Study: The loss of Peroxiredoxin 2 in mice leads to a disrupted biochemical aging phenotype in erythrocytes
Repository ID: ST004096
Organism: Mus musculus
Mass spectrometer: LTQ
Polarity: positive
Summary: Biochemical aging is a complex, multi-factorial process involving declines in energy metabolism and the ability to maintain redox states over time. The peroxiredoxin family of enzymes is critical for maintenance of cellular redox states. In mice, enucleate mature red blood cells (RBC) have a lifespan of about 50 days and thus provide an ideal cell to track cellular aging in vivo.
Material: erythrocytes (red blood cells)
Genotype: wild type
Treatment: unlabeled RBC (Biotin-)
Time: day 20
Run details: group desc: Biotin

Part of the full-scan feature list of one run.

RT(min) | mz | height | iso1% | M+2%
4.77 | 628.1 | 4.0e4 | - | -
4.77 | 788.8 | 4.0e4 | - | -
4.77 | 780.2 | 3.2e4 | - | -
4.77 | 664.3 | 2.5e4 | - | -
4.77 | 265.1 | 2.4e4 | - | -
4.77 | 510.9 | 1.3e4 | - | -
4.77 | 406.2 | 1.1e4 | - | -
4.77 | 787.4 | 1.1e4 | - | -
4.78 | 804.3 | 8.1e4 | - | -
4.78 | 805.4 | 7.3e4 | - | -
4.78 | 411.7 | 6.3e4 | - | -
4.78 | 544.0 | 6.2e4 | - | -
4.78 | 637.2 | 5.7e4 | - | -
4.78 | 307.2 | 5.2e4 | - | -
4.78 | 315.2 | 4.8e4 | - | -
4.78 | 795.6 | 4.5e4 | - | -
4.78 | 193.1 | 4.1e4 | - | -
4.78 | 800.0 | 2.6e4 | - | -
4.78 | 308.2 | 2.4e4 | - | -
4.78 | 807.5 | 2.4e4 | - | -
4.78 | 525.3 | 2.2e4 | - | -
4.78 | 803.2 | 2.0e4 | - | -
4.78 | 808.1 | 1.7e4 | - | -
4.78 | 363.2 | 1.0e4 | - | -
4.79 | 654.4 | 6.9e4 | - | -
4.79 | 554.1 | 6.6e4 | - | -
4.79 | 546.8 | 6.4e4 | - | -
4.79 | 129.1 | 6.3e4 | - | -
4.79 | 827.5 | 5.7e4 | - | -
4.79 | 554.8 | 5.5e4 | - | -
4.79 | 651.1 | 4.9e4 | - | -
4.79 | 815.0 | 4.4e4 | - | -
4.79 | 159.2 | 3.7e4 | - | -
4.79 | 817.1 | 2.9e4 | - | -
4.79 | 824.0 | 2.5e4 | - | -
4.79 | 632.6 | 1.9e4 | - | -
4.79 | 365.0 | 1.3e4 | - | -
4.79 | 669.6 | 8.0e4 | - | -
4.79 | 663.4 | 6.8e4 | - | -
4.79 | 829.7 | 3.1e4 | - | -
4.79 | 238.1 | 1.6e4 | - | -
4.79 | 310.1 | 1.4e4 | - | -
4.79 | 436.2 | 1.2e4 | - | -
4.80 | 671.9 | 7.5e4 | - | -
4.80 | 659.7 | 7.1e4 | 55 | -
4.80 | 838.3 | 6.8e4 | - | -
4.80 | 658.4 | 5.6e4 | - | -
4.80 | 273.2 | 4.1e4 | - | -
4.80 | 833.4 | 4.1e4 | - | -
4.80 | 562.3 | 3.2e4 | - | -
4.80 | 835.2 | 2.7e4 | - | -
4.80 | 824.6 | 2.3e4 | - | -
4.80 | 409.1 | 2.3e4 | - | -
4.80 | 555.4 | 2.1e4 | - | -
4.80 | 432.4 | 1.7e4 | - | -
4.80 | 333.2 | 1.4e4 | - | -
4.80 | 439.3 | 1.1e4 | - | -
4.81 | 677.3 | 6.6e4 | - | -
4.81 | 272.1 | 5.9e4 | - | -
4.81 | 575.0 | 5.1e4 | - | -
4.81 | 865.8 | 3.9e4 | - | -
4.81 | 857.4 | 2.8e4 | - | -
4.81 | 277.3 | 2.6e4 | - | -
4.81 | 266.2 | 2.4e4 | - | -
4.81 | 115.1 | 2.4e4 | - | -
4.81 | 864.4 | 2.2e4 | - | -
4.81 | 871.7 | 7.8e4 | 79 | -
4.81 | 694.8 | 7.7e4 | 52 | -
4.81 | 589.9 | 6.6e4 | - | -
4.81 | 592.4 | 6.2e4 | - | -
4.81 | 883.7 | 6.0e4 | - | -
4.81 | 255.3 | 5.1e4 | - | -
4.81 | 236.1 | 2.2e4 | - | -
4.81 | 846.5 | 1.5e4 | - | -
4.81 | 887.1 | 1.3e4 | - | -
4.81 | 351.6 | 1.0e4 | - | -
4.82 | 712.6 | 8.1e4 | - | -
4.82 | 881.3 | 7.4e4 | - | -
4.82 | 597.0 | 6.9e4 | - | -
4.82 | 177.0 | 5.3e4 | - | -
4.82 | 878.6 | 1.9e4 | - | -
4.82 | 390.4 | 1.9e4 | - | -
4.82 | 366.0 | 1.7e4 | - | -
4.82 | 470.1 | 1.3e4 | - | -
4.82 | 316.9 | 1.3e4 | - | -
4.83 | 604.2 | 7.7e4 | - | -
4.83 | 746.4 | 7.4e4 | - | -
4.83 | 903.2 | 7.1e4 | 51 | -
4.83 | 720.3 | 6.8e4 | - | -
4.83 | 894.7 | 6.6e4 | - | -
4.83 | 732.4 | 6.6e4 | - | -
4.83 | 411.8 | 5.4e4 | - | -
4.83 | 887.8 | 4.7e4 | - | -
4.83 | 435.3 | 1.0e4 | - | -
4.83 | 914.2 | 7.0e4 | - | -
4.83 | 730.0 | 6.8e4 | - | -
4.83 | 749.5 | 5.8e4 | - | -
4.83 | 538.3 | 5.6e4 | - | -
4.83 | 613.4 | 5.2e4 | - | -
4.83 | 750.9 | 5.0e4 | - | -
4.83 | 537.4 | 5.0e4 | - | -
4.83 | 447.5 | 2.1e4 | - | -
4.83 | 738.3 | 1.4e4 | - | -
4.84 | 741.1 | 6.6e4 | - | -
4.84 | 747.6 | 6.1e4 | - | -
4.84 | 544.7 | 4.7e4 | - | -
4.84 | 553.1 | 3.8e4 | - | -
4.84 | 542.0 | 3.7e4 | - | -
4.84 | 540.7 | 3.7e4 | - | -
4.84 | 282.2 | 3.1e4 | - | -
4.84 | 453.5 | 2.5e4 | - | -
4.85 | 658.7 | 7.7e4 | - | -
4.85 | 633.8 | 7.3e4 | - | -
4.85 | 629.1 | 7.2e4 | - | -
4.85 | 789.9 | 7.2e4 | - | -
4.85 | 550.6 | 7.2e4 | - | -
4.85 | 784.3 | 6.5e4 | - | -
4.85 | 641.3 | 6.5e4 | - | -
4.85 | 551.3 | 6.2e4 | - | -
4.85 | 758.3 | 5.9e4 | - | -
4.85 | 628.0 | 4.9e4 | - | -
4.85 | 548.4 | 3.0e4 | - | -
4.85 | 766.4 | 2.2e4 | - | -
4.85 | 655.4 | 8.1e4 | - | -
4.85 | 526.2 | 8.0e4 | 22 | -
4.85 | 664.2 | 7.3e4 | - | -
4.85 | 802.1 | 7.0e4 | - | -
4.85 | 570.1 | 6.3e4 | - | -
4.85 | 571.9 | 6.3e4 | 59 | -
4.85 | 578.0 | 4.7e4 | - | -
4.85 | 810.5 | 4.2e4 | - | -
4.85 | 413.4 | 2.4e4 | - | -
4.85 | 791.9 | 2.2e4 | - | -
4.86 | 814.3 | 7.2e4 | - | -
4.86 | 591.5 | 7.0e4 | - | -
4.86 | 685.0 | 5.7e4 | - | -
4.86 | 837.3 | 5.5e4 | 40 | -
4.86 | 833.0 | 5.1e4 | - | -
4.86 | 677.8 | 4.8e4 | - | -
4.86 | 795.3 | 4.4e4 | - | -
4.86 | 813.1 | 3.2e4 | - | -
4.86 | 828.4 | 2.3e4 | - | -
4.86 | 818.3 | 1.2e4 | - | -
4.87 | 698.0 | 7.4e4 | - | -
4.87 | 582.5 | 7.0e4 | - | -
4.87 | 824.4 | 5.6e4 | - | -
4.87 | 599.3 | 5.3e4 | - | -
4.87 | 832.1 | 4.6e4 | - | -
4.87 | 834.0 | 4.5e4 | 67 | -
4.87 | 680.4 | 3.9e4 | - | -
4.87 | 805.1 | 3.4e4 | - | -
4.87 | 609.6 | 3.3e4 | - | -
4.87 | 702.5 | 3.3e4 | - | -
4.87 | 684.5 | 2.8e4 | - | -
4.87 | 851.6 | 2.4e4 | - | -
4.87 | 666.1 | 1.8e4 | - | -
4.87 | 707.1 | 1.2e4 | - | -
4.87 | 619.9 | 7.2e4 | 35 | -
4.87 | 607.1 | 5.1e4 | - | -
4.87 | 610.8 | 4.2e4 | - | -
4.87 | 714.3 | 3.5e4 | - | -
4.87 | 718.0 | 3.3e4 | - | -
4.87 | 603.1 | 3.0e4 | - | -
4.87 | 459.2 | 2.4e4 | - | -
4.87 | 614.8 | 2.2e4 | - | -
4.87 | 604.7 | 2.2e4 | - | -
4.87 | 856.2 | 2.1e4 | - | -
4.87 | 318.2 | 1.9e4 | - | -
4.87 | 713.5 | 1.9e4 | - | -
4.88 | 290.2 | 7.8e4 | - | -
4.88 | 625.5 | 6.1e4 | - | -
4.88 | 503.4 | 4.7e4 | - | -
4.88 | 723.2 | 3.1e4 | 56 | -
4.88 | 655.0 | 1.5e4 | - | -
4.88 | 370.2 | 1.0e4 | - | -
4.88 | 481.3 | 1.0e4 | - | -
4.89 | 194.1 | 2.4e4 | - | -
4.89 | 743.6 | 1.3e4 | - | -
4.89 | 576.2 | 1.4e4 | - | -
4.89 | 662.3 | 1.4e4 | - | -
4.89 | 363.3 | 1.1e4 | - | -
4.90 | 458.5 | 1.2e4 | - | -
4.90 | 517.0 | 1.2e4 | - | -
4.91 | 423.3 | 2.4e4 | - | -
4.91 | 432.2 | 1.2e4 | - | -
4.91 | 620.3 | 1.2e4 | - | -
4.91 | 807.2 | 1.3e4 | - | -
4.92 | 218.1 | 8.2e4 | - | -
4.92 | 284.1 | 4.0e4 | - | -
4.92 | 219.1 | 3.0e4 | - | -
4.92 | 247.1 | 2.4e4 | - | -
4.92 | 488.3 | 2.1e4 | - | -
4.92 | 574.4 | 1.7e4 | - | -
4.92 | 641.3 | 1.5e4 | - | -
4.92 | 371.2 | 1.3e4 | - | -
4.92 | 653.5 | 1.1e4 | - | -
4.92 | 687.3 | 1.1e4 | - | -
4.92 | 154.3 | 1.1e4 | - | -
4.92 | 676.3 | 1.1e4 | - | -
4.92 | 511.6 | 1.0e4 | - | -
